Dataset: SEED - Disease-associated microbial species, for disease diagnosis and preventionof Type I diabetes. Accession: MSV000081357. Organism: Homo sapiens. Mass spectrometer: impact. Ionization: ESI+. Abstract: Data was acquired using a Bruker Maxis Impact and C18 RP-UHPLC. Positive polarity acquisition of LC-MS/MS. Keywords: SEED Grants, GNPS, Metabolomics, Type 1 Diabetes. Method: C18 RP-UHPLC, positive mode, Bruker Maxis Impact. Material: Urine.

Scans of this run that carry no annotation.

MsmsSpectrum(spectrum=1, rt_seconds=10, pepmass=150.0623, mz=np.array([105.035, 95.050, 77.038, 106.038, 96.053, 150.063]), intensity=np.array([100, 32, 16, 16, 7, 5]))

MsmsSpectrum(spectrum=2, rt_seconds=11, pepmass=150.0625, mz=np.array([105.035, 95.049, 77.038, 106.039, 97.010, 80.991, 134.941]), intensity=np.array([100, 42, 20, 8, 5, 5, 4]))

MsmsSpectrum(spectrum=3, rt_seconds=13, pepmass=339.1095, mz=np.array([337.105, 105.032, 308.907, 197.014, 339.109, 299.902, 269.921, 215.024, 163.074, 313.932, 331.212, 296.920, 216.027, 295.916, 300.902, 179.002, 160.992, 285.064]), intensity=np.array([100, 15, 9, 9, 7, 6, 5, 5, 5, 5, 4, 4, 4, 4, 4, 4, 4, 4]))

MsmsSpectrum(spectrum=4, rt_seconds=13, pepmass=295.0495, mz=np.array([215.022, 197.012, 179.001, 270.954, 160.992, 250.941, 242.960, 105.034, 194.947, 232.927, 216.025, 158.929, 272.950, 176.938, 251.936, 252.946, 222.946, 244.955]), intensity=np.array([100, 64, 28, 27, 20, 14, 12, 11, 11, 10, 9, 8, 8, 8, 8, 8, 8, 7]))

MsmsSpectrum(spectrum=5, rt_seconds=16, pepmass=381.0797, mz=np.array([203.051, 198.867, 196.870, 202.070, 164.925, 114.891, 149.059, 204.058, 112.896, 173.028, 236.937, 161.029, 282.864, 180.903, 200.999, 176.909, 202.883, 212.847]), intensity=np.array([100, 11, 10, 8, 8, 7, 6, 6, 6, 5, 5, 4, 4, 3, 3, 3, 3, 3]))

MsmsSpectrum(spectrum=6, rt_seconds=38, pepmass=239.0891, mz=np.array([105.033, 163.076, 189.045, 120.080, 84.081, 174.985, 171.031, 178.095, 95.049, 236.951, 219.113, 123.045, 110.071, 161.105, 132.079, 148.110, 207.052, 224.090]), intensity=np.array([100, 24, 20, 17, 14, 14, 14, 12, 12, 12, 11, 11, 10, 10, 9, 9, 8, 8]))

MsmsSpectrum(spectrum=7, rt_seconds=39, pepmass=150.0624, mz=np.array([105.034, 95.049, 77.039, 106.035, 127.005, 96.052, 91.052]), intensity=np.array([100, 35, 27, 12, 5, 4, 4]))

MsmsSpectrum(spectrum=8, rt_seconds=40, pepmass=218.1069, mz=np.array([215.021, 197.011, 105.034, 112.991, 149.011, 131.002, 133.017, 160.992, 151.027, 158.098, 189.042, 125.059, 191.060, 179.002, 121.064, 187.029, 115.005, 218.105]), intensity=np.array([100, 77, 76, 72, 53, 48, 37, 36, 36, 34, 34, 33, 33, 32, 30, 30, 24, 24]))

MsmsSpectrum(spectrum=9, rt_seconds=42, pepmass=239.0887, mz=np.array([105.032, 189.043, 120.080, 163.076, 193.132, 207.055, 95.049, 191.057, 114.045, 161.107, 195.150, 115.006, 179.120, 106.035, 176.072, 203.056, 174.985, 205.034]), intensity=np.array([100, 23, 21, 20, 17, 14, 13, 12, 10, 10, 10, 9, 9, 9, 9, 9, 9, 9]))

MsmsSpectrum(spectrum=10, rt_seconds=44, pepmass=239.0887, mz=np.array([105.033, 193.134, 163.076, 189.042, 95.048, 205.040, 148.111, 187.027, 219.050, 179.118, 174.987, 151.030, 191.024, 147.031, 114.044, 120.080, 84.080, 207.053]), intensity=np.array([100, 37, 29, 18, 17, 15, 13, 13, 12, 11, 11, 10, 10, 10, 10, 9, 9, 9]))

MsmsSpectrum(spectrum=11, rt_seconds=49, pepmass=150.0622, mz=np.array([105.034, 95.049, 77.038, 106.036, 96.051, 150.061]), intensity=np.array([100, 19, 16, 7, 5, 3]))

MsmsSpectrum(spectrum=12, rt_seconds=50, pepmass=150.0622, mz=np.array([105.033, 95.049, 77.039, 106.036, 106.064, 78.042, 129.022]), intensity=np.array([100, 28, 10, 9, 3, 3, 3]))

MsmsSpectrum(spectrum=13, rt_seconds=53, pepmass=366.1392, mz=np.array([183.098, 207.063, 209.077, 233.077, 105.032, 366.143, 181.083, 181.044, 184.100, 303.089, 137.058, 110.070, 188.066, 157.087, 156.079, 170.057, 191.046, 221.032]), intensity=np.array([100, 29, 28, 21, 14, 13, 12, 11, 10, 9, 9, 8, 7, 7, 7, 7, 7, 7]))

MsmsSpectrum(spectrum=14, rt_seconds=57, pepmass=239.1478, mz=np.array([105.033, 193.134, 163.076, 118.046, 217.074, 171.087, 199.065, 127.049, 145.018, 194.138, 163.123, 192.064, 181.058, 164.078, 105.069, 169.018, 121.069, 201.098]), intensity=np.array([100, 85, 32, 20, 19, 17, 17, 13, 12, 10, 9, 9, 9, 8, 8, 8, 7, 7]))

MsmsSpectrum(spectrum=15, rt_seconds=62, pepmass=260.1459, mz=np.array([171.086, 217.075, 180.091, 118.046, 199.064, 144.062, 234.951, 162.081, 127.050, 235.084, 125.095, 198.149, 173.048, 191.058, 151.070, 181.052, 147.032, 107.086]), intensity=np.array([100, 65, 57, 31, 29, 20, 17, 17, 16, 14, 14, 9, 9, 8, 6, 6, 6, 6]))

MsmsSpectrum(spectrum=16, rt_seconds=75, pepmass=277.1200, mz=np.array([234.951, 252.961, 231.114, 185.108, 168.082, 216.941, 259.113, 277.118, 235.950, 215.023, 167.070, 247.046, 185.050, 139.038, 236.954, 211.028, 203.058, 229.071]), intensity=np.array([100, 39, 34, 33, 19, 18, 17, 13, 10, 9, 7, 7, 7, 7, 6, 6, 6, 6]))

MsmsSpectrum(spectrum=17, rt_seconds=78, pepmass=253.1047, mz=np.array([234.952, 139.039, 216.941, 203.058, 229.041, 227.022, 123.043, 185.049, 128.986, 247.050, 105.033, 235.951, 209.009, 236.950, 198.929, 215.026, 245.032, 167.038]), intensity=np.array([100, 38, 24, 24, 19, 19, 17, 16, 14, 13, 13, 13, 13, 12, 11, 11, 9, 9]))

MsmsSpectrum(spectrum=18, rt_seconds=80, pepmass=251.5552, mz=np.array([234.952, 139.038, 227.021, 245.033, 197.013, 215.024, 203.059, 209.012, 123.044, 216.939, 128.986, 185.048, 184.005, 247.047, 229.039, 167.037, 198.930, 146.996]), intensity=np.array([100, 57, 31, 26, 23, 22, 22, 20, 18, 15, 14, 13, 12, 11, 11, 11, 10, 9]))

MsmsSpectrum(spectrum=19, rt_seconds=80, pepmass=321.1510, mz=np.array([303.142, 321.151, 215.023, 139.039, 304.145, 197.011, 179.000, 147.046, 319.135, 201.043, 305.145, 233.068, 217.080, 255.059, 183.032, 229.075, 148.050, 203.058]), intensity=np.array([100, 39, 13, 13, 10, 9, 7, 6, 6, 6, 5, 5, 5, 4, 4, 4, 4, 3]))

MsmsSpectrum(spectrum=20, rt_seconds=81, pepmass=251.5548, mz=np.array([234.951, 139.038, 227.022, 245.033, 123.043, 185.047, 216.939, 128.986, 203.057, 229.037, 146.997, 197.010, 110.975, 209.010, 247.048, 215.022, 147.043, 198.929]), intensity=np.array([100, 59, 28, 21, 20, 20, 19, 18, 17, 16, 15, 15, 15, 14, 13, 11, 11, 11]))

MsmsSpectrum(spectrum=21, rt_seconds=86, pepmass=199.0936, mz=np.array([174.983, 176.980, 156.972, 158.972, 125.002, 134.097, 194.993, 175.985, 95.050, 109.062, 91.056, 140.958, 103.054, 178.999, 197.012, 105.032, 138.961, 106.990]), intensity=np.array([100, 51, 26, 23, 19, 16, 14, 12, 12, 12, 11, 11, 10, 9, 9, 9, 9, 8]))

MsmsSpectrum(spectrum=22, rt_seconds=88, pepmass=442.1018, mz=np.array([233.078, 139.038, 225.109, 223.093, 234.083, 241.108, 291.086, 257.071, 261.062, 165.053, 347.047, 365.052, 285.066, 241.141, 283.147, 123.043, 215.023, 227.023]), intensity=np.array([100, 37, 14, 13, 11, 11, 9, 8, 7, 7, 7, 7, 7, 6, 6, 6, 5, 5]))

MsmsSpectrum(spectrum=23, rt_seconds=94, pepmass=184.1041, mz=np.array([97.064, 125.059, 123.081, 91.053, 176.979, 81.069, 95.085, 137.095, 174.983, 95.049, 99.044, 79.053, 109.099, 93.070, 105.043, 127.038, 71.049, 147.082]), intensity=np.array([100, 70, 40, 25, 24, 22, 19, 16, 15, 15, 15, 15, 13, 12, 11, 10, 10, 10]))

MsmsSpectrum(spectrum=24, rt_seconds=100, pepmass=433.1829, mz=np.array([233.078, 223.094, 234.082, 257.067, 224.098, 225.107, 261.107, 239.058, 139.038, 275.080, 149.060, 223.059, 221.077, 181.047, 230.046]), intensity=np.array([100, 24, 13, 5, 3, 3, 2, 2, 2, 1, 1, 1, 1, 1, 1]))

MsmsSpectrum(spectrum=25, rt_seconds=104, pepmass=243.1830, mz=np.array([102.091, 123.116, 181.050, 84.081, 81.070, 128.107, 98.974, 217.075, 129.023, 197.045, 145.017, 215.059, 119.083, 103.096, 199.062, 197.013, 234.949, 84.958]), intensity=np.array([100, 39, 30, 22, 16, 13, 11, 8, 7, 7, 7, 7, 5, 5, 5, 4, 4, 4]))

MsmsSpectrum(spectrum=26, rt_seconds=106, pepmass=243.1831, mz=np.array([102.091, 123.116, 181.050, 84.080, 81.070, 98.975, 128.107, 215.060, 155.037, 163.025, 199.061, 191.062, 203.058, 95.049, 191.023, 173.047, 95.085, 147.034]), intensity=np.array([100, 34, 23, 22, 15, 12, 10, 7, 7, 6, 6, 6, 6, 5, 5, 5, 5, 4]))

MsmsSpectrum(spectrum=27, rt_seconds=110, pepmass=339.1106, mz=np.array([337.105, 169.049, 163.075, 141.054, 305.026, 235.046, 277.033, 105.033, 199.026, 215.022, 217.038, 339.113, 233.072, 308.905, 261.026, 223.097, 331.215, 139.039]), intensity=np.array([100, 14, 11, 10, 9, 9, 9, 8, 8, 8, 7, 6, 6, 6, 5, 4, 4, 4]))

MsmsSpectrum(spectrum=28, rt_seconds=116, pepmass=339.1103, mz=np.array([337.105, 105.033, 217.038, 137.060, 215.021, 235.048, 199.025, 339.110, 234.125, 163.075, 277.034, 169.051, 219.055, 337.196, 261.027, 197.013, 233.074, 179.002]), intensity=np.array([100, 17, 15, 10, 9, 9, 8, 8, 7, 7, 7, 7, 6, 5, 5, 5, 5, 4]))

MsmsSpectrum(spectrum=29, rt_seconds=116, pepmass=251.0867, mz=np.array([234.952, 216.942, 151.037, 235.047, 179.002, 105.035, 198.923, 246.003, 235.950, 174.985, 165.995, 215.021, 197.011, 243.018, 155.035, 199.029, 217.035, 167.004]), intensity=np.array([100, 19, 12, 7, 7, 7, 7, 6, 6, 6, 5, 5, 5, 5, 5, 4, 4, 4]))

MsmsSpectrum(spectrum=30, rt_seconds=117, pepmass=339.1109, mz=np.array([337.104, 105.033, 217.039, 137.058, 163.076, 235.049, 234.124, 261.028, 215.023, 305.027, 197.011, 199.026, 277.037, 339.116, 308.905, 243.019, 216.028, 141.054]), intensity=np.array([100, 23, 17, 12, 12, 12, 11, 10, 9, 9, 7, 7, 7, 6, 5, 5, 5, 5]))

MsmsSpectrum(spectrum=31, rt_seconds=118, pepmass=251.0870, mz=np.array([234.951, 216.941, 198.927, 179.003, 215.020, 174.984, 199.025, 151.038, 217.038, 246.006, 205.042, 197.046, 160.992, 201.044, 236.950, 247.038, 181.045, 197.014]), intensity=np.array([100, 14, 8, 8, 8, 7, 7, 6, 6, 6, 6, 5, 5, 5, 5, 4, 4, 4]))

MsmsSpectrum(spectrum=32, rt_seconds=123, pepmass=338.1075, mz=np.array([338.107, 294.918, 312.928, 215.022, 105.033, 217.037, 234.123, 137.059, 233.075, 197.011, 267.055, 199.030, 261.022, 179.000, 235.047, 215.056, 120.079, 166.058]), intensity=np.array([100, 52, 46, 44, 35, 32, 31, 28, 21, 20, 20, 17, 15, 15, 14, 13, 12, 12]))

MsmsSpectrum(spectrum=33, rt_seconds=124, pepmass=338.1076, mz=np.array([338.109, 234.125, 312.931, 217.040, 294.917, 215.020, 179.003, 197.012, 221.068, 137.059, 235.059, 287.044, 314.929, 305.053, 285.066, 260.020, 216.031, 185.080]), intensity=np.array([100, 43, 35, 32, 32, 25, 20, 20, 17, 17, 16, 15, 15, 15, 13, 12, 12, 12]))

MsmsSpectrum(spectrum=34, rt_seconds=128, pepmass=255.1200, mz=np.array([234.951, 252.963, 105.033, 216.941, 236.946, 197.015, 174.983, 198.930, 235.951, 255.120, 179.001, 215.021, 183.064, 163.074, 153.055, 237.156, 203.059, 168.045]), intensity=np.array([100, 47, 19, 15, 9, 8, 8, 7, 7, 6, 5, 5, 5, 5, 4, 4, 4, 3]))

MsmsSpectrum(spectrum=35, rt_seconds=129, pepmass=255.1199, mz=np.array([234.951, 252.962, 105.033, 235.950, 198.931, 216.941, 236.949, 215.024, 237.158, 174.985, 153.054, 106.036, 217.941, 197.012, 137.058, 163.028, 205.089, 143.002]), intensity=np.array([100, 37, 15, 15, 13, 13, 11, 11, 11, 6, 5, 5, 5, 5, 5, 4, 4, 4]))

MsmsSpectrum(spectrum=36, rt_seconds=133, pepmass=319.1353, mz=np.array([319.135, 303.141, 261.130, 102.091, 149.060, 203.059, 241.039, 259.049, 221.070, 233.069, 185.079, 105.035, 215.021, 106.039, 317.121, 84.082, 181.047, 123.117]), intensity=np.array([100, 48, 23, 22, 16, 14, 9, 8, 8, 8, 8, 7, 7, 7, 6, 6, 6, 5]))

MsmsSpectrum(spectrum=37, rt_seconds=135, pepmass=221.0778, mz=np.array([136.112, 93.057, 137.115, 87.045, 149.059, 215.021, 146.995, 197.010, 128.984, 123.116, 174.982, 145.019, 130.064, 159.093, 105.034, 110.974, 84.959, 160.989]), intensity=np.array([100, 16, 12, 11, 10, 9, 8, 7, 7, 7, 6, 6, 5, 5, 5, 5, 5, 5]))

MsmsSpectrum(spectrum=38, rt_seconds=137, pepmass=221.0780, mz=np.array([136.111, 93.057, 137.114, 215.022, 102.091, 105.042, 98.976, 197.012, 153.021, 149.057, 81.070, 176.980, 87.044, 217.071, 123.114, 179.005, 110.976, 181.048]), intensity=np.array([100, 28, 16, 11, 11, 10, 9, 9, 9, 9, 8, 8, 8, 8, 7, 7, 6, 5]))

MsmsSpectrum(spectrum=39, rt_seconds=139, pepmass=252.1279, mz=np.array([234.951, 216.937, 235.953, 252.128, 198.929, 174.983, 149.059, 205.049, 125.061, 143.002, 191.023, 105.034, 167.064, 151.040, 159.082, 243.052, 163.028, 175.022]), intensity=np.array([100, 19, 18, 17, 14, 12, 10, 9, 8, 8, 8, 8, 7, 7, 7, 7, 7, 6]))

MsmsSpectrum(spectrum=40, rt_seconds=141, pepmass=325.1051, mz=np.array([291.039, 323.145, 307.044, 265.031, 289.031, 273.027, 192.102, 215.022, 98.975, 185.079, 263.051, 153.053, 305.152, 259.049, 243.053, 170.057, 126.056, 167.070]), intensity=np.array([100, 63, 41, 41, 35, 26, 22, 20, 19, 17, 16, 15, 14, 14, 14, 13, 13, 13]))

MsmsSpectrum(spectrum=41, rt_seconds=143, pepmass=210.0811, mz=np.array([105.033, 149.058, 174.984, 95.047, 106.038, 156.973, 77.039, 184.971, 84.958, 91.055, 152.952, 207.051, 158.991, 133.029, 138.962, 151.037, 171.031, 202.980]), intensity=np.array([100, 59, 39, 14, 12, 10, 10, 10, 8, 7, 7, 6, 6, 5, 5, 5, 5, 5]))

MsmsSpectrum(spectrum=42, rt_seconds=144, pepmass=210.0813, mz=np.array([105.033, 149.060, 174.984, 156.976, 138.962, 84.959, 184.968, 95.049, 176.983, 81.070, 175.983, 77.037, 133.983, 142.981, 91.054, 208.131, 158.994, 122.034]), intensity=np.array([100, 60, 57, 18, 17, 14, 14, 13, 11, 8, 7, 7, 6, 6, 6, 6, 5, 5]))

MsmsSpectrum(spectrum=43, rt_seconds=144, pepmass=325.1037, mz=np.array([291.039, 323.146, 273.029, 197.010, 265.031, 215.023, 307.044, 255.020, 289.032, 181.049, 261.063, 179.002, 305.140, 232.028, 229.037, 307.152, 153.053, 292.042]), intensity=np.array([100, 76, 29, 21, 20, 19, 18, 15, 13, 13, 12, 12, 11, 10, 9, 9, 9, 9]))

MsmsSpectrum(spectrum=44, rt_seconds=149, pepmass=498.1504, mz=np.array([185.080, 153.054, 251.125, 186.084, 227.090, 209.081, 197.080, 154.061, 170.056, 268.069, 259.066, 194.056, 403.092, 317.084, 133.049, 167.070, 281.100, 115.038]), intensity=np.array([100, 19, 12, 9, 8, 8, 6, 6, 6, 6, 6, 5, 5, 5, 5, 5, 4, 4]))

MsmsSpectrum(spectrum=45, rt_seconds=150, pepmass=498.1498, mz=np.array([185.080, 153.054, 251.125, 186.084, 209.081, 154.061, 227.091, 268.070, 197.081, 170.058, 259.065, 194.056, 167.069, 317.083, 115.038, 403.092, 133.049, 281.101]), intensity=np.array([100, 19, 12, 10, 9, 8, 7, 6, 6, 6, 5, 5, 5, 5, 5, 4, 4, 4]))

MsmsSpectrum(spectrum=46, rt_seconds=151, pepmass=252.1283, mz=np.array([219.149, 237.160, 234.952, 191.154, 252.129, 107.057, 108.067, 216.939, 220.152, 125.059, 121.075, 235.947, 151.076, 181.052, 155.037, 133.084, 167.069, 105.035]), intensity=np.array([100, 67, 64, 58, 46, 15, 14, 13, 11, 11, 10, 8, 7, 7, 7, 7, 7, 6]))

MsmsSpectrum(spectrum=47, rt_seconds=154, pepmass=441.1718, mz=np.array([441.171, 233.076, 261.065, 252.130, 251.123, 243.055, 279.085, 241.139, 215.127, 257.069, 371.069, 271.158, 201.043, 219.055, 204.068, 110.073, 137.060, 231.057]), intensity=np.array([100, 26, 13, 8, 7, 7, 5, 5, 4, 4, 4, 3, 3, 3, 3, 3, 3, 3]))

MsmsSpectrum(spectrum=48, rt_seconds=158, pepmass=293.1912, mz=np.array([202.107, 102.091, 145.049, 123.117, 81.069, 203.111, 84.081, 193.137, 99.044, 128.106, 215.024, 146.053, 95.085, 217.076, 158.999, 101.023, 103.095, 139.039]), intensity=np.array([100, 58, 54, 38, 15, 10, 10, 9, 8, 7, 6, 6, 5, 5, 5, 5, 5, 4]))

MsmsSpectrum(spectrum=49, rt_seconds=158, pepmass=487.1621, mz=np.array([301.073, 209.078, 302.075, 303.070, 210.081, 241.139, 226.025, 261.064, 267.119, 251.124, 299.145, 319.083, 279.089, 485.206]), intensity=np.array([100, 38, 18, 4, 4, 2, 2, 2, 2, 2, 2, 1, 1, 1]))

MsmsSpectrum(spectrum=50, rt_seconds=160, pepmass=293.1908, mz=np.array([202.107, 102.091, 145.049, 123.117, 81.070, 84.080, 203.111, 101.023, 193.138, 228.122, 261.064, 95.086, 128.107, 99.044, 215.022, 243.054, 291.123, 139.038]), intensity=np.array([100, 64, 58, 35, 20, 12, 11, 9, 8, 8, 7, 6, 6, 6, 5, 5, 4, 4]))

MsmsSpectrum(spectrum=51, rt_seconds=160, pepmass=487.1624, mz=np.array([301.073, 209.078, 302.076, 303.070, 210.081, 226.025, 241.141, 299.146, 261.065, 267.120, 251.127, 485.206, 281.135, 146.068, 243.054]), intensity=np.array([100, 39, 17, 4, 4, 3, 2, 2, 2, 2, 1, 1, 1, 1, 1]))

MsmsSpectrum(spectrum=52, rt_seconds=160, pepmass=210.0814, mz=np.array([151.063, 105.034, 208.133, 174.985, 149.060, 95.048, 138.966, 164.071, 156.976, 152.067, 158.990, 171.033, 143.037, 106.036, 91.051, 207.056, 84.959, 123.046]), intensity=np.array([100, 80, 58, 47, 37, 12, 9, 9, 8, 8, 7, 6, 6, 6, 6, 6, 6, 5]))

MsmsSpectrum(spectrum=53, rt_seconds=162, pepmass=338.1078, mz=np.array([338.107, 261.064, 233.065, 134.094, 215.022, 221.071, 217.078, 149.096, 98.976, 167.072, 84.080, 215.058, 312.927, 336.183, 294.917, 141.063, 223.047, 289.094]), intensity=np.array([100, 37, 34, 33, 32, 27, 27, 26, 22, 22, 21, 21, 21, 21, 20, 20, 20, 20]))

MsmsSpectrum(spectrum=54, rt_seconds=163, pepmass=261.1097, mz=np.array([259.144, 123.079, 95.085, 173.106, 81.069, 105.069, 151.075, 215.060, 233.069, 186.116, 120.081, 203.059, 119.086, 187.122, 254.959, 191.068, 133.101, 197.011]), intensity=np.array([100, 81, 44, 34, 21, 21, 19, 17, 14, 13, 12, 12, 12, 12, 12, 11, 11, 11]))

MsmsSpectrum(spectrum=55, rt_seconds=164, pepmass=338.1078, mz=np.array([338.109, 134.096, 294.920, 241.072, 105.034, 312.927, 120.081, 98.975, 215.025, 181.045, 136.062, 130.084, 84.080, 151.039, 109.072, 123.077, 269.073, 165.061]), intensity=np.array([100, 50, 40, 34, 33, 33, 32, 32, 32, 30, 30, 29, 28, 28, 27, 27, 26, 24]))

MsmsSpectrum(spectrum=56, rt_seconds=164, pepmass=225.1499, mz=np.array([207.149, 179.154, 96.068, 109.075, 208.153, 174.985, 95.058, 184.968, 110.083, 149.058, 123.089, 136.099, 95.084, 135.089, 180.157, 165.137, 119.084, 105.035]), intensity=np.array([100, 32, 20, 13, 9, 8, 7, 6, 4, 4, 3, 3, 3, 3, 3, 3, 3, 3]))

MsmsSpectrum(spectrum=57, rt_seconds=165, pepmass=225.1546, mz=np.array([207.149, 179.154, 96.068, 109.076, 208.153, 174.985, 95.060, 149.058, 184.968, 105.036, 110.084, 136.099, 95.085, 180.158, 123.084, 181.076, 105.069, 138.965]), intensity=np.array([100, 30, 27, 15, 11, 11, 10, 5, 5, 4, 4, 4, 4, 3, 3, 3, 3, 3]))

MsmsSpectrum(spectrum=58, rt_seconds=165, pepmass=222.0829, mz=np.array([207.149, 179.154, 96.068, 98.977, 174.987, 204.138, 91.053, 107.048, 105.034, 106.066, 95.060, 116.983, 194.990, 123.080, 107.084, 137.057, 161.015, 162.127]), intensity=np.array([100, 33, 18, 12, 12, 12, 9, 8, 8, 8, 8, 8, 8, 7, 7, 7, 7, 6]))

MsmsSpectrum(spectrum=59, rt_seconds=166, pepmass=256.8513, mz=np.array([102.091, 234.952, 145.050, 123.116, 202.107, 105.033, 84.081, 81.070, 95.085, 98.976, 163.076, 99.042, 252.961, 128.105, 229.074, 148.114, 179.002, 79.053]), intensity=np.array([100, 62, 61, 59, 51, 28, 24, 19, 17, 16, 14, 14, 14, 12, 12, 11, 10, 10]))

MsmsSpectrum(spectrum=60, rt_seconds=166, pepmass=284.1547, mz=np.array([265.141, 284.154, 266.143, 172.060, 195.114, 177.101, 282.139, 144.065, 251.107, 153.054, 269.114, 233.070, 215.059, 111.055, 247.131, 134.095, 121.064, 123.081]), intensity=np.array([100, 27, 18, 12, 11, 7, 7, 7, 6, 5, 5, 5, 5, 5, 4, 4, 4, 4]))

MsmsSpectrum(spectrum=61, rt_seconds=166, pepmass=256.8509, mz=np.array([102.091, 145.049, 202.107, 234.951, 123.117, 81.070, 84.080, 105.034, 95.086, 215.024, 128.106, 99.043, 252.957, 79.054, 203.109, 163.071, 107.048, 149.093]), intensity=np.array([100, 49, 42, 34, 32, 29, 28, 25, 16, 14, 12, 11, 10, 9, 9, 8, 8, 8]))

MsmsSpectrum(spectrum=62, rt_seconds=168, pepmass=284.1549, mz=np.array([265.141, 284.157, 167.070, 266.144, 233.069, 195.111, 177.101, 215.061, 282.139, 269.112, 247.131, 251.101, 143.094, 217.076, 153.055, 107.048, 151.041, 215.024]), intensity=np.array([100, 42, 21, 19, 14, 13, 10, 9, 8, 8, 8, 7, 6, 6, 5, 5, 5, 5]))

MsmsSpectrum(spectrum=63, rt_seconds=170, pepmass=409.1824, mz=np.array([407.190, 349.184, 409.187, 350.187, 249.112, 391.194, 233.073, 278.164, 181.049, 167.070]), intensity=np.array([100, 30, 12, 4, 3, 2, 1, 1, 1, 1]))

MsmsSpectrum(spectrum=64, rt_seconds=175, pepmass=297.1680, mz=np.array([297.168, 181.051, 141.066, 215.022, 197.013, 149.060, 279.160, 295.072, 145.066, 261.160, 295.152, 135.045, 137.059, 125.058, 179.002, 203.068, 151.075, 222.077]), intensity=np.array([100, 11, 11, 10, 9, 9, 9, 9, 8, 7, 6, 5, 5, 5, 5, 4, 4, 4]))

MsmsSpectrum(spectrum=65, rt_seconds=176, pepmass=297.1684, mz=np.array([297.169, 231.054, 249.065, 295.152, 213.044, 102.091, 123.116, 202.106, 141.066, 216.123, 149.060, 197.012, 295.119, 159.065, 99.044, 215.023, 261.161, 233.165]), intensity=np.array([100, 54, 30, 25, 23, 22, 19, 19, 18, 18, 14, 13, 11, 11, 10, 10, 9, 8]))

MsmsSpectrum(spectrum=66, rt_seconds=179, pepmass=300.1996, mz=np.array([202.108, 231.054, 102.091, 249.064, 123.117, 145.050, 213.044, 216.123, 159.065, 81.070, 99.044, 84.081, 115.038, 193.138, 203.110, 195.033, 128.107, 193.039]), intensity=np.array([100, 92, 91, 63, 55, 51, 36, 35, 25, 20, 18, 16, 15, 14, 12, 12, 10, 9]))

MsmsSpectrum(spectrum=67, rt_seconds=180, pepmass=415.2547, mz=np.array([239.127, 249.064, 231.054, 413.214, 202.107, 233.079, 241.102, 259.085, 239.088, 277.097, 207.101, 89.059, 145.050, 213.044, 99.045, 225.110, 230.076, 133.085]), intensity=np.array([100, 83, 72, 66, 61, 40, 36, 33, 25, 23, 22, 22, 22, 21, 20, 19, 19, 16]))

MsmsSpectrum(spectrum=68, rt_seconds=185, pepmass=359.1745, mz=np.array([235.086, 217.075, 199.065, 233.070, 163.076, 181.053, 215.060, 218.079, 105.033, 236.088, 359.177, 200.068, 253.093, 357.191, 219.075, 237.089, 197.051, 203.062]), intensity=np.array([100, 79, 27, 11, 8, 7, 7, 6, 6, 5, 4, 3, 3, 2, 2, 2, 2, 2]))

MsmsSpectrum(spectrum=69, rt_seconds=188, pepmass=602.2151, mz=np.array([249.113, 250.116, 495.156, 219.102, 251.123, 167.070, 267.122, 320.103, 233.117, 521.188, 602.216, 237.111, 291.121, 187.074, 477.145, 521.691, 496.159, 590.199]), intensity=np.array([100, 14, 4, 3, 3, 3, 2, 2, 2, 2, 2, 2, 2, 2, 1, 1, 1, 1]))

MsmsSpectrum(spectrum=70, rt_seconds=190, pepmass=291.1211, mz=np.array([291.121, 215.024, 197.013, 179.002, 102.091, 202.109, 160.991, 261.101, 123.117, 137.062, 233.074, 145.051, 99.044, 181.049, 84.080, 149.099, 107.084, 165.092]), intensity=np.array([100, 47, 21, 17, 10, 10, 10, 9, 9, 8, 8, 8, 8, 7, 7, 7, 7, 7]))

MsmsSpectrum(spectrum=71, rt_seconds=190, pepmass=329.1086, mz=np.array([149.060, 105.033, 261.102, 327.179, 181.050, 137.059, 98.975, 125.059, 203.060, 225.080, 167.071, 243.095, 255.090, 241.081, 161.059, 247.086, 126.092, 249.115]), intensity=np.array([100, 31, 24, 22, 19, 17, 12, 11, 11, 10, 9, 9, 9, 8, 8, 8, 7, 7]))

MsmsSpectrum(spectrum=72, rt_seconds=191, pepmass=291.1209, mz=np.array([291.121, 215.023, 109.101, 136.062, 197.013, 261.102, 145.049, 155.106, 202.106, 137.058, 181.049, 179.001, 173.119, 149.095, 151.039, 151.071, 98.976, 102.091]), intensity=np.array([100, 27, 26, 22, 22, 19, 16, 15, 15, 14, 14, 13, 10, 10, 9, 8, 8, 8]))

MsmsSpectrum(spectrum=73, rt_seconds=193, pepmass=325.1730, mz=np.array([323.148, 305.137, 136.075, 182.082, 263.163, 126.092, 137.059, 164.071, 83.085, 307.153, 323.187, 181.052, 165.056, 237.091, 167.072, 155.108, 107.086, 151.040]), intensity=np.array([100, 42, 34, 21, 20, 19, 13, 12, 11, 11, 10, 6, 6, 6, 5, 5, 5, 4]))

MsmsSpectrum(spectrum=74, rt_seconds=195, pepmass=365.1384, mz=np.array([167.071, 181.048, 349.165, 349.197, 363.180, 249.110, 351.211, 363.140, 247.086, 225.072, 123.042, 207.104, 98.975, 137.058, 137.096, 162.094, 168.073, 161.065]), intensity=np.array([100, 15, 14, 13, 12, 11, 9, 9, 8, 8, 8, 7, 7, 7, 6, 6, 6, 6]))
